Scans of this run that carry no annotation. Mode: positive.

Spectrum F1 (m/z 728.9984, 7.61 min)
117.096 (0.152), 157.108 (0.039), 175.137 (0.076), 186.125 (0.019), 233.179 (0.034), 244.171 (0.023), 371.243 (0.030), 389.252 (0.045), 447.293 (0.029), 505.335 (0.023), 679.458 (0.023), 719.485 (0.020), 727.489 (0.096), 729.000 (1.000)

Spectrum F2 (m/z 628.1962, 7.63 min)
73.054 (0.089), 91.063 (0.077), 149.050 (0.067), 167.059 (0.101), 223.067 (0.604), 224.068 (0.130), 225.047 (0.328), 226.047 (0.053), 227.042 (0.038), 267.002 (0.085), 281.054 (0.101), 285.012 (0.471), 286.012 (0.116), 287.010 (0.061), 297.086 (0.086), 299.065 (0.609), 300.065 (0.162), 301.062 (0.091), 303.023 (0.049), 341.020 (0.044), 355.072 (1.000), 356.072 (0.402), 357.070 (0.188), 358.071 (0.049), 359.031 (0.310), 360.031 (0.095), 361.028 (0.053), 371.104 (0.238), 372.106 (0.104), 373.089 (0.064), 429.092 (0.098), 430.093 (0.074), 445.121 (0.037)

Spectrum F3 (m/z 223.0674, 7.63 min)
151.029 (0.152), 191.006 (0.281), 192.006 (0.091), 207.036 (0.537), 209.016 (1.000), 211.011 (0.256)

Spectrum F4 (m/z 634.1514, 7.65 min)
73.054 (0.168), 91.063 (0.123), 167.058 (0.138), 223.066 (0.411), 224.068 (0.325), 225.060 (0.399), 226.054 (0.159), 227.043 (0.225), 285.013 (0.213), 286.012 (0.238), 287.009 (0.460), 288.009 (0.185), 298.090 (0.083), 299.065 (0.468), 300.069 (0.253), 301.062 (0.583), 302.067 (0.170), 303.064 (0.175), 355.071 (0.349), 356.073 (0.516), 357.070 (1.000), 358.069 (0.620), 359.033 (0.086), 359.068 (0.353), 360.029 (0.176), 361.034 (0.187), 362.027 (0.106), 363.028 (0.108), 371.098 (0.079), 372.103 (0.134), 373.106 (0.152), 374.104 (0.092), 376.083 (0.084), 431.084 (0.116), 433.088 (0.086), 634.153 (0.652)

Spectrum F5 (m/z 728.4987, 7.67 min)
99.086 (0.041), 117.096 (0.059), 175.136 (0.036), 233.181 (0.048), 390.262 (0.034), 621.409 (0.046), 728.497 (1.000)

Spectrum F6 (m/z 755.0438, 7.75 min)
99.088 (0.212), 117.097 (0.896), 157.109 (0.201), 175.136 (1.000), 176.143 (0.125), 186.129 (0.360), 215.151 (0.172), 233.177 (0.740), 291.223 (0.201), 313.208 (0.132), 344.181 (0.141), 389.250 (0.164), 487.333 (0.151), 710.383 (0.471), 711.378 (0.889), 712.389 (0.545), 751.489 (0.148), 752.506 (0.169)

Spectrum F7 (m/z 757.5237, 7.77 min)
81.036 (0.016), 99.086 (0.011), 115.079 (0.017), 117.095 (0.103), 157.108 (0.027), 175.137 (0.088), 176.144 (0.016), 186.128 (0.017), 215.149 (0.024), 229.159 (0.013), 233.179 (0.037), 244.174 (0.011), 255.157 (0.016), 291.219 (0.023), 313.200 (0.021), 331.209 (0.014), 344.178 (0.016), 371.234 (0.014), 389.255 (0.015), 429.282 (0.020), 447.290 (0.016), 563.379 (0.018), 661.456 (0.014), 757.520 (1.000)

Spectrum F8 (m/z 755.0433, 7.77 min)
99.086 (0.091), 117.096 (1.000), 118.102 (0.094), 157.107 (0.143), 175.138 (0.681), 186.130 (0.092), 233.178 (0.538), 255.157 (0.178), 291.220 (0.182), 313.198 (0.192), 331.215 (0.150), 344.184 (0.119), 429.284 (0.124), 545.365 (0.120), 710.380 (0.291), 711.388 (0.597), 712.378 (0.193)

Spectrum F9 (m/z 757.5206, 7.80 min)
81.037 (0.017), 115.080 (0.014), 117.096 (0.098), 175.136 (0.031), 186.129 (0.021), 212.105 (0.018), 215.147 (0.033), 233.179 (0.050), 255.160 (0.017), 291.224 (0.025), 344.186 (0.037), 389.254 (0.042), 429.287 (0.024), 447.303 (0.016), 545.356 (0.013), 563.386 (0.020), 737.510 (0.015), 757.519 (1.000)

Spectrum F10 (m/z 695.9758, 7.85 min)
87.051 (1.000), 145.088 (0.160), 175.135 (0.180), 399.235 (0.185), 591.373 (0.264)

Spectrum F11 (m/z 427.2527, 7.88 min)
164.991 (0.295), 179.005 (0.468), 180.009 (0.071), 180.985 (0.457), 182.999 (0.194), 183.996 (0.099), 195.000 (0.514), 195.997 (0.073), 196.983 (0.156), 197.016 (0.983), 198.016 (0.149), 198.995 (0.564), 199.995 (0.098), 200.996 (0.088), 210.995 (0.345), 213.010 (1.000), 214.011 (0.256), 214.990 (0.416), 215.989 (0.229), 217.001 (0.118), 229.005 (0.801), 230.005 (0.228), 231.020 (0.163), 233.001 (0.249), 247.016 (0.235), 247.065 (0.166), 263.061 (0.093), 265.076 (0.452), 266.081 (0.170), 267.076 (0.095), 279.093 (0.136), 281.073 (0.304), 282.069 (0.095), 283.072 (0.075), 297.064 (0.144), 427.251 (0.923)

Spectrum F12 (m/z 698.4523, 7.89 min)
87.050 (0.183), 145.091 (0.057), 355.074 (0.085), 475.286 (0.073), 676.462 (0.050), 698.452 (1.000)

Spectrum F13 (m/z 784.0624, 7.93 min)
81.038 (0.141), 99.085 (0.178), 117.096 (1.000), 118.101 (0.141), 175.137 (0.850), 186.127 (0.191), 233.181 (0.367), 255.160 (0.156), 273.193 (0.137), 291.222 (0.179), 313.200 (0.204), 331.214 (0.120), 389.254 (0.194), 679.460 (0.116), 781.181 (0.113)

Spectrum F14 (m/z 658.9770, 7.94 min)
136.065 (0.729), 157.126 (1.000), 245.117 (0.853)

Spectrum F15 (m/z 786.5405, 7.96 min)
81.036 (0.013), 99.088 (0.012), 117.096 (0.090), 157.109 (0.015), 157.125 (0.013), 175.137 (0.093), 186.126 (0.016), 215.148 (0.027), 233.178 (0.048), 255.157 (0.018), 291.216 (0.011), 313.202 (0.018), 331.210 (0.014), 371.239 (0.018), 389.257 (0.015), 429.285 (0.021), 487.327 (0.017), 545.374 (0.014), 562.370 (0.010), 679.453 (0.012), 737.510 (0.012), 786.542 (1.000)

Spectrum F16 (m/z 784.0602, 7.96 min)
81.035 (0.124), 115.080 (0.171), 117.097 (1.000), 175.139 (0.703), 176.139 (0.155), 186.131 (0.221), 215.149 (0.155), 233.178 (0.340), 273.188 (0.102), 291.218 (0.136), 389.259 (0.165), 447.284 (0.124), 545.363 (0.140)

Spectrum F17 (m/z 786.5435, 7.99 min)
81.037 (0.015), 99.084 (0.012), 115.079 (0.012), 117.096 (0.083), 157.110 (0.027), 175.137 (0.054), 176.144 (0.016), 186.130 (0.030), 215.146 (0.011), 233.177 (0.022), 244.174 (0.012), 291.220 (0.017), 313.199 (0.023), 331.211 (0.016), 389.253 (0.025), 447.288 (0.017), 487.330 (0.012), 505.334 (0.012), 563.381 (0.014), 621.427 (0.014), 679.464 (0.012), 737.491 (0.012), 786.541 (1.000)

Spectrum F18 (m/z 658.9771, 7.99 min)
157.128 (1.000), 245.122 (0.735)

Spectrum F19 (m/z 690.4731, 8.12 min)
99.087 (0.049), 157.128 (0.052), 215.167 (0.047), 371.230 (0.033), 429.284 (0.029), 431.084 (0.031), 686.807 (0.106), 687.139 (0.180), 687.474 (0.190), 687.803 (0.057), 688.134 (0.034), 690.473 (1.000)

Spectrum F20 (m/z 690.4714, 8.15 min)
157.128 (0.078), 429.276 (0.029), 686.809 (0.092), 687.140 (0.202), 687.471 (0.174), 687.811 (0.053), 690.474 (1.000)

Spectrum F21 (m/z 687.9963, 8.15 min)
99.084 (0.299), 117.097 (0.319), 157.129 (1.000), 175.132 (0.319), 273.207 (0.319), 685.398 (0.366), 686.488 (0.492)

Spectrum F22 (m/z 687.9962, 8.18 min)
355.066 (1.000)

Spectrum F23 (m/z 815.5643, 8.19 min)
81.036 (0.019), 117.096 (0.092), 157.110 (0.026), 175.136 (0.069), 176.137 (0.023), 186.130 (0.035), 215.149 (0.038), 233.177 (0.057), 244.172 (0.025), 291.219 (0.021), 389.253 (0.031), 447.295 (0.020), 505.339 (0.020), 815.562 (1.000)

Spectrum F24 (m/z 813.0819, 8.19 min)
115.082 (0.220), 117.095 (0.815), 157.110 (0.176), 175.135 (1.000), 186.128 (0.433), 233.179 (0.391), 389.253 (0.300), 447.297 (0.202), 737.511 (0.200)

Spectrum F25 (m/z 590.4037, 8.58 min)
117.097 (0.065), 186.128 (0.068), 310.318 (0.109), 587.547 (0.795), 588.390 (0.076), 588.552 (0.310), 588.888 (0.055), 590.403 (1.000)

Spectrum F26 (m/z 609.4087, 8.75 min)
609.079 (0.108), 609.342 (0.109), 609.414 (1.000), 609.751 (0.776)

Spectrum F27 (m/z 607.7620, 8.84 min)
117.097 (1.000), 186.129 (0.319), 233.171 (0.487), 409.273 (0.349), 604.411 (0.332), 605.378 (0.382), 605.429 (0.386)

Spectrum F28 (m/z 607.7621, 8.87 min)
117.095 (0.763), 175.137 (0.377), 313.198 (0.466), 389.256 (0.390), 604.412 (0.470), 605.424 (1.000)

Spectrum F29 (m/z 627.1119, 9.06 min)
117.095 (0.207), 175.136 (0.197), 186.126 (0.189), 225.049 (0.138), 299.069 (0.158), 355.076 (0.375), 359.034 (0.161), 429.092 (0.132), 624.032 (1.000), 625.399 (0.123)

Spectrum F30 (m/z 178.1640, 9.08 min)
134.096 (0.060), 135.108 (0.076), 136.118 (0.036), 148.117 (0.166), 149.124 (1.000), 150.129 (0.051), 178.164 (0.339)

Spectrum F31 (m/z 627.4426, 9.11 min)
117.095 (0.872), 175.137 (0.432), 223.065 (0.244), 233.177 (0.264), 285.016 (0.216), 299.075 (0.216), 355.076 (0.548), 359.031 (0.253), 389.259 (0.327), 429.102 (0.216), 429.287 (0.332), 624.032 (1.000), 625.303 (0.352)

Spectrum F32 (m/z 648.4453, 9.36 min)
117.096 (0.091), 175.136 (0.062), 186.130 (0.050), 191.083 (0.045), 233.176 (0.087), 608.420 (0.212), 609.423 (0.044), 646.929 (0.041), 648.443 (1.000)

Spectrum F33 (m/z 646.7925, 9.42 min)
117.097 (1.000), 175.137 (0.522), 233.181 (0.438), 351.227 (0.357), 371.243 (0.390), 429.285 (0.329), 447.296 (0.325), 608.421 (0.610)

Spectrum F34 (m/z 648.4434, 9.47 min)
117.097 (0.149), 157.110 (0.027), 175.138 (0.070), 186.129 (0.042), 216.927 (0.024), 291.220 (0.040), 331.211 (0.030), 371.245 (0.031), 389.257 (0.056), 409.271 (0.024), 447.292 (0.030), 621.418 (0.032), 646.425 (0.029), 648.444 (1.000)

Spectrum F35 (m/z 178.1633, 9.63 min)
134.101 (0.067), 135.109 (0.036), 136.115 (0.033), 148.117 (0.125), 149.124 (1.000), 150.129 (0.039), 162.132 (0.032), 178.163 (0.520)

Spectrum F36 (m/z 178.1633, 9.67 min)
91.059 (0.052), 121.089 (0.040), 134.102 (0.098), 148.115 (0.119), 149.124 (1.000), 178.164 (0.430)

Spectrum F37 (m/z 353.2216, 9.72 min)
124.092 (0.200), 148.092 (0.588), 172.090 (0.051), 230.143 (1.000), 231.146 (0.194), 254.145 (0.068)

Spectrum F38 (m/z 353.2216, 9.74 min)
80.954 (0.043), 90.980 (0.035), 107.065 (0.037), 124.091 (0.147), 148.091 (0.587), 149.094 (0.076), 172.091 (0.045), 189.120 (0.037), 213.116 (0.052), 230.144 (1.000), 231.146 (0.165), 254.138 (0.039)

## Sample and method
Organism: Staphylococcus aureus
Mass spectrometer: maXis
Preparation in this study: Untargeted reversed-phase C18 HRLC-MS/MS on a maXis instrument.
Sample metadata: medium: RPMI; method: RP-C18 untargeted LC-MS/MS, maXis
Title: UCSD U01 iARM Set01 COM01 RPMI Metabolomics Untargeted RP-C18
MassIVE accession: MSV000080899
